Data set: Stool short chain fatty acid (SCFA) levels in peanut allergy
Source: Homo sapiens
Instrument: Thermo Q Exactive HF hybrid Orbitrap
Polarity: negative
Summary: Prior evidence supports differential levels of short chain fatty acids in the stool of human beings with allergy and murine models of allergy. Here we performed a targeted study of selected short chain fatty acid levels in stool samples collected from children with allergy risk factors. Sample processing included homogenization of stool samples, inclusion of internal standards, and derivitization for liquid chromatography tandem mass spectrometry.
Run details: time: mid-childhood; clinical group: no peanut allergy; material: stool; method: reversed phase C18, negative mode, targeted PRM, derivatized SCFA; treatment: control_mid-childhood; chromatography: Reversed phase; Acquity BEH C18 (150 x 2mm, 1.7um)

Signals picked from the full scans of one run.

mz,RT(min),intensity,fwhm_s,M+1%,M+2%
171.019,4.93,1.2e4,7,-,-
405.104,4.93,8.5e3,4,-,-
158.892,4.93,7.2e3,4,-,-
211.908,4.93,6.4e3,12,-,-
308.907,4.93,6.4e3,7,-,-
171.940,4.93,6.0e3,6,-,-
177.952,4.93,5.6e3,8,-,-
463.897,4.93,5.0e3,3,-,-
411.882,4.93,4.8e3,1,-,-
195.907,4.93,4.8e3,1,-,-
224.913,4.94,1.6e4,75,-,-
363.877,4.94,7.6e3,4,-,-
271.902,4.94,7.6e3,13,-,-
204.937,4.94,7.5e3,27,-,-
300.932,4.94,5.2e3,6,-,-
337.894,4.94,5.2e3,3,-,-
250.916,4.94,4.8e3,3,-,-
199.899,4.94,1.8e4,2,-,-
438.875,4.94,6.6e3,13,-,-
246.886,4.94,6.3e3,4,-,-
186.888,4.94,5.7e3,4,-,-
166.013,4.95,7.5e3,3,-,-
332.933,4.95,6.2e3,10,-,-
277.907,4.95,5.3e3,5,-,-
400.910,4.95,7.0e3,3,-,-
352.920,4.95,6.4e3,2,-,-
190.904,4.95,6.1e3,7,-,-
167.071,4.95,5.2e3,2,-,-
168.905,4.95,1.0e4,4,-,-
284.955,4.95,7.0e3,18,-,-
200.940,4.95,5.0e3,2,-,-
333.878,4.95,4.7e3,2,-,-
235.991,4.96,1.9e4,10,-,-
353.857,4.96,8.1e3,5,-,-
355.894,4.96,8.1e3,41,-,-
226.911,4.96,8.1e3,28,-,-
411.856,4.96,8.0e3,58,-,-
222.906,4.96,7.1e3,7,-,-
355.862,4.96,6.8e3,7,-,-
237.956,4.96,5.7e3,4,-,-
222.088,4.96,5.0e3,2,-,-
370.887,4.96,1.5e4,98,-,-
181.016,4.96,1.2e4,6,-,-
186.113,4.96,1.1e4,3,-,-
182.946,4.96,6.8e3,26,-,-
240.925,4.96,6.7e3,7,-,-
264.873,4.96,6.6e3,2,-,-
226.871,4.96,6.4e3,11,-,-
392.781,4.96,6.0e3,9,-,-
190.975,4.96,5.9e3,6,-,-
236.912,4.96,5.5e3,3,-,-
230.900,4.96,5.3e3,3,-,-
199.022,4.96,5.2e3,3,-,-
174.997,4.97,2.5e4,10,-,-
218.970,4.97,9.7e3,20,-,-
180.813,4.97,9.3e3,8,-,-
365.890,4.97,8.5e3,4,-,-
220.913,4.97,6.1e3,4,-,-
394.842,4.97,4.7e3,2,-,-
207.985,4.97,9.3e3,10,-,-
264.929,4.97,6.2e3,4,-,-
175.941,4.97,4.8e3,1,-,-
226.901,4.98,6.7e3,6,-,-
249.905,4.98,5.8e3,11,-,-
356.941,4.99,6.5e3,6,-,-
199.899,4.99,1.5e4,3,-,-
181.926,4.99,6.6e3,5,-,-
268.094,5.00,1.2e4,3,-,-
189.017,5.00,7.1e3,11,-,-
227.967,5.00,6.5e3,27,-,-
303.932,5.00,6.2e3,5,-,-
171.940,5.00,5.7e3,5,-,-
391.889,5.00,5.5e3,3,-,-
222.920,5.00,5.3e3,2,-,-
246.887,5.00,5.1e3,2,-,-
283.955,5.00,5.0e3,2,-,-
168.905,5.00,9.0e3,5,-,-
226.901,5.00,6.8e3,10,-,-
352.920,5.00,6.0e3,6,-,-
164.999,5.00,5.9e3,9,-,-
277.937,5.00,5.9e3,7,-,-
289.891,5.00,5.8e3,2,-,-
174.914,5.00,2.3e4,5,-,-
401.883,5.01,6.3e3,4,-,-
183.027,5.01,5.2e3,2,-,-
435.895,5.02,5.8e3,2,-,-
235.862,5.02,1.7e4,7,-,-
196.947,5.02,1.0e4,5,-,-
278.971,5.02,6.9e3,20,-,-
350.077,5.02,5.0e3,3,-,-
164.035,5.02,4.8e3,3,-,-
244.888,5.03,5.4e3,6,-,-
228.903,5.03,9.2e3,60,-,-
249.942,5.03,7.1e3,7,-,-
483.855,5.03,6.0e3,5,-,-
428.093,5.04,9.3e3,4,-,-
366.870,5.04,5.5e3,6,-,-
206.057,5.04,9.5e3,5,-,-
305.861,5.04,6.1e3,13,-,-
180.812,5.05,8.6e3,11,-,-
225.062,5.05,7.2e3,6,-,-
384.863,5.05,6.4e3,10,-,-
481.877,5.05,5.9e3,10,-,-
264.929,5.05,5.7e3,2,-,-
210.884,5.05,5.1e3,4,-,-
213.887,5.05,4.8e3,4,-,-
207.976,5.05,7.1e3,12,-,-
464.879,5.05,6.7e3,10,-,-
385.940,5.05,6.5e3,6,-,-
195.907,5.05,6.0e3,2,-,-
154.946,5.05,5.7e3,12,-,-
254.927,5.05,4.8e3,4,-,-
174.997,5.06,2.4e4,6,-,-
235.991,5.06,1.8e4,6,-,-
199.899,5.06,1.6e4,3,-,-
181.016,5.06,1.2e4,6,-,-
207.984,5.06,8.7e3,6,-,-
254.942,5.06,6.3e3,31,-,-
210.930,5.06,5.1e3,3,-,-
284.932,5.06,4.9e3,3,-,-
240.903,5.06,7.1e3,11,-,-
266.910,5.06,6.2e3,2,-,-
290.972,5.06,6.1e3,11,-,-
297.828,5.06,5.6e3,4,-,-
226.871,5.06,5.6e3,4,-,-
236.912,5.06,5.3e3,3,-,-
394.842,5.06,5.1e3,4,-,-
365.903,5.06,4.8e3,3,-,-
292.871,5.07,6.7e3,6,-,-
226.111,5.07,6.2e3,5,-,-
184.889,5.07,5.5e3,7,-,-
392.781,5.07,5.2e3,5,-,-
168.906,5.07,1.0e4,6,-,-
162.982,5.07,7.1e3,13,-,-
161.893,5.08,5.2e3,6,-,-
243.011,5.08,6.8e3,16,-,-
334.116,5.08,5.7e3,3,-,-
199.921,5.08,5.2e3,6,-,-
230.900,5.08,4.7e3,3,-,-
427.148,5.09,8.9e3,3,-,-
194.966,5.09,5.0e3,3,-,-
344.980,5.10,6.6e3,18,-,-
246.886,5.10,5.8e3,7,-,-
463.897,5.10,5.5e3,3,-,-
308.908,5.10,5.1e3,3,-,-
261.851,5.10,5.1e3,4,-,-
201.895,5.10,5.0e3,3,-,-
300.932,5.10,5.9e3,16,-,-
283.955,5.10,5.5e3,4,-,-
219.000,5.10,5.0e3,4,-,-
318.876,5.11,6.0e3,4,-,-
213.888,5.11,5.0e3,2,-,-
174.915,5.11,2.5e4,6,-,-
235.862,5.11,1.8e4,5,-,-
391.889,5.11,6.8e3,5,-,-
237.956,5.11,5.5e3,6,-,-
290.874,5.11,4.8e3,5,-,-
180.813,5.11,9.1e3,6,-,-
166.013,5.11,6.7e3,5,-,-
164.836,5.11,6.2e3,11,-,-
186.934,5.11,6.0e3,10,-,-
226.898,5.11,6.0e3,3,-,-
190.904,5.11,5.4e3,6,-,-
356.941,5.11,5.3e3,3,-,-
352.920,5.11,4.9e3,1,-,-
288.901,5.12,6.9e3,18,-,-
211.908,5.12,5.4e3,4,-,-
296.891,5.12,4.7e3,2,-,-
168.905,5.12,9.1e3,1,-,-
198.922,5.12,6.6e3,7,-,-
271.902,5.12,5.4e3,5,-,-
222.906,5.13,5.9e3,10,-,-
264.873,5.13,5.8e3,5,-,-
327.907,5.13,5.3e3,2,-,-
153.030,5.13,6.0e3,2,-,-
168.906,5.14,8.8e3,3,-,-
333.878,5.14,4.7e3,2,-,-
215.010,5.14,2.9e4,2,-,-
199.899,5.14,1.6e4,5,-,-
392.781,5.14,7.2e3,2,-,-
310.858,5.14,7.0e3,16,-,-
256.937,5.14,6.2e3,4,-,-
266.910,5.14,5.1e3,2,-,-
222.886,5.14,5.1e3,3,-,-
174.933,5.14,7.0e3,21,-,-
264.910,5.14,6.3e3,8,-,-
277.937,5.14,5.9e3,4,-,-
362.942,5.14,5.8e3,7,-,-
423.844,5.14,5.7e3,6,-,-
171.940,5.15,6.3e3,5,-,-
384.876,5.15,6.1e3,24,-,-
481.877,5.15,5.7e3,4,-,-
164.895,5.15,5.7e3,5,-,-
414.891,5.15,5.7e3,2,-,-
332.933,5.15,5.5e3,4,-,-
243.010,5.16,6.8e3,11,-,-
352.920,5.16,6.0e3,9,-,-
231.871,5.16,4.9e3,2,-,-
383.852,5.16,4.8e3,3,-,-
207.066,5.16,7.5e3,4,-,-
230.900,5.16,4.7e3,9,-,-
394.041,5.16,6.5e3,2,-,-
188.949,5.16,6.2e3,23,-,-
323.910,5.16,5.1e3,5,-,-
174.997,5.17,2.4e4,8,-,-
461.025,5.17,2.3e4,3,-,-
235.990,5.17,1.8e4,8,-,-
321.038,5.17,1.6e4,3,-,-
181.016,5.17,1.2e4,8,-,-
207.984,5.17,8.0e3,7,-,-
190.975,5.17,5.6e3,4,-,-
366.870,5.17,5.0e3,3,-,-
264.076,5.17,2.8e4,3,-,-
360.978,5.17,2.4e4,3,-,-
377.072,5.17,2.1e4,4,-,-
199.899,5.17,1.9e4,2,-,-
361.968,5.17,1.1e4,4,-,-
348.057,5.17,1.0e4,4,-,-
323.035,5.17,6.2e3,2,-,-
257.820,5.17,5.4e3,2,-,-
475.989,5.18,1.9e4,3,-,-
362.976,5.18,1.6e4,4,-,-
347.112,5.18,6.4e3,2,-,-
289.891,5.18,6.0e3,5,-,-
225.062,5.18,6.0e3,6,-,-
226.899,5.18,5.7e3,3,-,-
355.050,5.18,4.8e3,2,-,-
359.970,5.18,1.4e4,4,-,-
397.973,5.18,1.3e4,5,-,-
361.047,5.18,1.1e4,3,-,-
276.922,5.18,8.4e3,16,-,-
438.875,5.18,7.9e3,27,-,-
389.941,5.18,7.5e3,5,-,-
166.014,5.18,7.4e3,5,-,-
467.042,5.19,1.1e4,4,-,-
387.944,5.19,9.6e3,5,-,-
198.922,5.19,8.4e3,9,-,-
389.026,5.19,6.9e3,3,-,-
249.905,5.19,6.7e3,7,-,-
264.910,5.19,5.6e3,9,-,-
236.912,5.19,5.5e3,2,-,-
228.964,5.19,5.1e3,2,-,-
199.899,5.20,1.5e4,1,-,-
354.896,5.20,7.3e3,10,-,-
288.915,5.20,5.2e3,3,-,-
298.875,5.20,4.8e3,4,-,-
168.920,5.20,5.9e3,1,-,-
260.920,5.20,4.8e3,2,-,-
210.928,5.20,4.7e3,1,-,-
168.905,5.21,7.8e3,2,-,-
414.891,5.21,5.8e3,5,-,-
366.931,5.21,5.3e3,3,-,-
265.095,5.21,5.1e3,2,-,-
244.888,5.21,4.9e3,4,-,-
355.862,5.21,6.7e3,5,-,-
309.121,5.22,1.9e4,3,-,-
199.899,5.22,1.7e4,2,-,-
226.901,5.22,7.1e3,3,-,-
162.982,5.22,6.6e3,12,-,-
166.013,5.22,6.2e3,5,-,-
297.828,5.22,5.5e3,8,-,-
305.861,5.22,5.5e3,2,-,-
197.890,5.22,4.9e3,4,-,-
391.889,5.22,5.7e3,4,-,-
154.946,5.22,5.4e3,3,-,-
282.880,5.23,6.8e3,28,-,-
164.999,5.23,5.6e3,8,-,-
290.972,5.23,5.5e3,4,-,-
410.813,5.23,5.0e3,4,-,-
308.912,5.23,4.9e3,2,-,-
281.855,5.23,6.1e3,4,-,-
189.870,5.23,5.7e3,3,-,-
311.852,5.23,5.6e3,7,-,-
265.928,5.23,4.9e3,5,-,-
294.915,5.24,8.7e3,33,-,-
284.955,5.24,7.0e3,27,-,-
475.861,5.24,5.7e3,23,-,-
292.871,5.24,5.3e3,4,-,-
249.942,5.24,5.1e3,7,-,-
166.014,5.25,6.9e3,4,-,-
226.911,5.25,5.9e3,25,-,-
199.899,5.26,1.3e4,4,-,-
360.106,5.26,9.5e3,5,-,-
255.822,5.26,8.1e3,13,-,-
168.906,5.26,7.2e3,4,-,-
423.844,5.26,6.5e3,9,-,-
250.916,5.26,6.0e3,5,-,-
164.835,5.26,5.8e3,12,-,-
434.874,5.26,5.5e3,18,-,-
464.879,5.26,5.4e3,5,-,-
231.956,5.26,5.2e3,4,-,-
169.011,5.26,5.1e3,6,-,-
445.832,5.26,4.7e3,4,-,-
271.925,5.27,7.2e3,17,-,-
318.953,5.27,5.9e3,6,-,-
168.920,5.27,5.8e3,12,-,-
383.852,5.27,5.7e3,7,-,-
240.925,5.27,5.4e3,5,-,-
363.889,5.27,7.6e3,14,-,-
192.971,5.27,7.4e3,14,-,-
194.966,5.27,5.9e3,6,-,-
179.034,5.27,4.9e3,4,-,-
220.913,5.27,4.7e3,2,-,-
282.074,5.28,7.3e3,2,-,-
363.876,5.28,5.1e3,6,-,-
168.905,5.28,5.8e3,1,-,-
180.813,5.28,8.0e3,8,-,-
266.910,5.28,5.2e3,4,-,-
196.944,5.28,5.1e3,6,-,-
298.875,5.29,6.2e3,3,-,-
323.939,5.29,5.9e3,5,-,-
264.873,5.29,5.4e3,5,-,-
199.097,5.29,5.0e3,6,-,-
216.937,5.29,4.7e3,2,-,-
357.106,5.29,7.6e3,3,-,-
340.116,5.29,6.6e3,2,-,-
283.955,5.29,5.3e3,7,-,-
481.878,5.29,4.9e3,4,-,-
392.781,5.29,4.8e3,6,-,-
225.062,5.29,4.7e3,2,-,-
311.852,5.30,5.1e3,1,-,-
168.002,5.30,1.2e4,19,-,-
199.899,5.30,1.2e4,3,-,-
168.905,5.30,8.1e3,3,-,-
222.906,5.30,6.5e3,10,-,-
257.819,5.30,5.6e3,9,-,-
210.930,5.30,5.0e3,3,-,-
174.914,5.31,2.5e4,13,-,-
256.937,5.31,6.7e3,10,-,-
186.933,5.31,6.6e3,13,-,-
215.926,5.31,6.3e3,3,-,-
420.154,5.31,5.8e3,3,-,-
220.913,5.31,5.1e3,2,-,-
376.904,5.31,4.7e3,3,-,-
308.907,5.31,5.0e3,4,-,-
180.812,5.32,9.7e3,16,-,-
244.940,5.32,9.1e3,56,-,-
401.883,5.32,7.4e3,8,-,-
456.880,5.32,5.8e3,2,-,-
288.915,5.32,5.0e3,5,-,-
234.762,5.32,6.8e3,4,-,-
447.910,5.32,5.6e3,2,-,-
166.014,5.32,5.4e3,2,-,-
189.017,5.32,5.1e3,5,-,-
226.898,5.32,5.1e3,6,-,-
226.901,5.33,6.8e3,16,-,-
222.886,5.33,6.4e3,13,-,-
171.940,5.33,5.5e3,8,-,-
411.882,5.33,5.4e3,9,-,-
301.878,5.33,5.1e3,2,-,-
214.949,5.33,4.8e3,3,-,-
174.997,5.33,2.4e4,6,-,-
235.991,5.33,1.7e4,6,-,-
181.016,5.33,1.2e4,5,-,-
207.984,5.33,8.3e3,5,-,-
398.887,5.34,7.0e3,18,-,-
360.975,5.34,6.5e3,8,-,-
384.863,5.34,6.2e3,21,-,-
230.900,5.34,6.1e3,8,-,-
227.967,5.34,5.8e3,11,-,-
365.903,5.34,4.9e3,5,-,-
390.893,5.34,4.7e3,2,-,-
243.011,5.34,6.2e3,5,-,-
237.908,5.34,6.0e3,6,-,-
154.946,5.35,6.2e3,3,-,-
318.953,5.35,5.7e3,3,-,-
249.905,5.35,5.5e3,14,-,-
458.863,5.35,6.1e3,10,-,-
359.853,5.35,6.0e3,19,-,-
164.895,5.35,5.1e3,10,-,-
187.007,5.36,1.6e4,3,-,-
173.926,5.36,7.2e3,16,-,-
278.971,5.36,6.9e3,25,-,-
268.114,5.36,6.9e3,2,-,-
204.937,5.36,6.1e3,5,-,-
290.874,5.36,5.6e3,8,-,-
383.852,5.36,5.4e3,5,-,-
422.946,5.36,5.3e3,3,-,-
194.966,5.36,5.4e3,8,-,-
249.942,5.36,5.3e3,2,-,-
366.870,5.36,5.2e3,6,-,-
281.855,5.36,5.0e3,3,-,-
199.899,5.36,1.5e4,8,-,-
350.184,5.36,8.5e3,2,-,-
151.012,5.36,7.7e3,63,-,-
185.043,5.36,5.2e3,2,-,-
323.137,5.37,6.3e3,2,-,-
179.981,5.37,5.4e3,4,-,-
168.905,5.37,8.6e3,4,-,-
238.083,5.37,7.0e3,3,-,-
463.897,5.37,6.5e3,9,-,-
391.889,5.37,5.5e3,5,-,-
182.988,5.37,5.2e3,3,-,-
354.896,5.38,7.5e3,2,-,-
193.932,5.38,6.5e3,9,-,-
447.910,5.38,5.9e3,3,-,-
341.906,5.38,4.8e3,5,-,-
265.095,5.38,7.4e3,3,-,-
254.927,5.38,5.5e3,4,-,-
237.956,5.38,5.3e3,6,-,-
